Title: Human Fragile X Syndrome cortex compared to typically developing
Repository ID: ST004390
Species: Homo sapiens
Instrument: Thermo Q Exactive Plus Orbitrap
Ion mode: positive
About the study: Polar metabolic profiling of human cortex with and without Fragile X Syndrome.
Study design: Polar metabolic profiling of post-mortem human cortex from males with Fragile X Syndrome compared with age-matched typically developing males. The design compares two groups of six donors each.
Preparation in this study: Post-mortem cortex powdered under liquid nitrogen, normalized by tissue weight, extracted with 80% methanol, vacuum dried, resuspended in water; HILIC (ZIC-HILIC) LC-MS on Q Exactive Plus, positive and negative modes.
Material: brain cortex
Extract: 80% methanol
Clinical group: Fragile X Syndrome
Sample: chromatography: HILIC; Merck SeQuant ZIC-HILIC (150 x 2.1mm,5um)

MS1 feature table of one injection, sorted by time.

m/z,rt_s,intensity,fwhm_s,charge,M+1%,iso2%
354.213,146,4.1e4,19,-,-,-
181.026,147,6.4e4,13,-,-,-
134.060,147,6.2e4,29,-,-,-
214.051,147,5.9e4,42,-,-,-
151.062,147,4.9e4,28,-,-,-
243.088,147,3.9e4,20,-,-,-
180.138,147,3.8e4,9,-,-,-
83.061,148,4.3e5,20,-,-,-
169.097,148,3.7e5,26,-,-,-
558.560,148,2.4e5,7,1,31,-
264.268,148,2.3e5,10,-,-,-
292.300,148,2.0e5,13,-,-,-
530.529,148,1.7e5,12,-,-,-
114.128,148,1.3e5,17,-,-,-
182.190,148,8.9e4,54,-,-,-
400.244,148,5.9e4,46,-,-,-
87.100,148,5.3e4,12,-,-,-
156.077,148,4.8e4,45,-,-,-
312.326,148,4.0e4,12,-,-,-
126.066,148,3.9e4,20,-,-,-
137.071,148,3.3e4,10,-,-,-
110.060,150,5.3e5,19,-,-,-
174.058,150,4.5e5,42,1,8,-
298.347,150,3.0e5,54,1,28,-
72.081,150,2.6e5,54,-,-,-
172.112,150,2.3e5,23,-,-,-
270.154,150,1.7e5,54,-,-,-
266.121,150,1.7e5,54,-,-,-
183.113,150,1.2e5,38,-,-,-
124.076,150,8.4e4,42,-,-,-
198.128,150,8.0e4,20,-,-,-
131.064,150,6.8e4,32,-,-,-
133.076,150,6.0e4,25,-,-,-
183.095,150,5.9e4,13,-,-,-
114.055,150,5.5e4,45,-,-,-
180.102,150,5.5e4,20,-,-,-
248.092,150,5.4e4,26,-,-,-
120.102,150,4.8e4,42,-,-,-
220.133,150,4.6e4,28,-,-,-
420.116,150,3.9e4,22,-,-,-
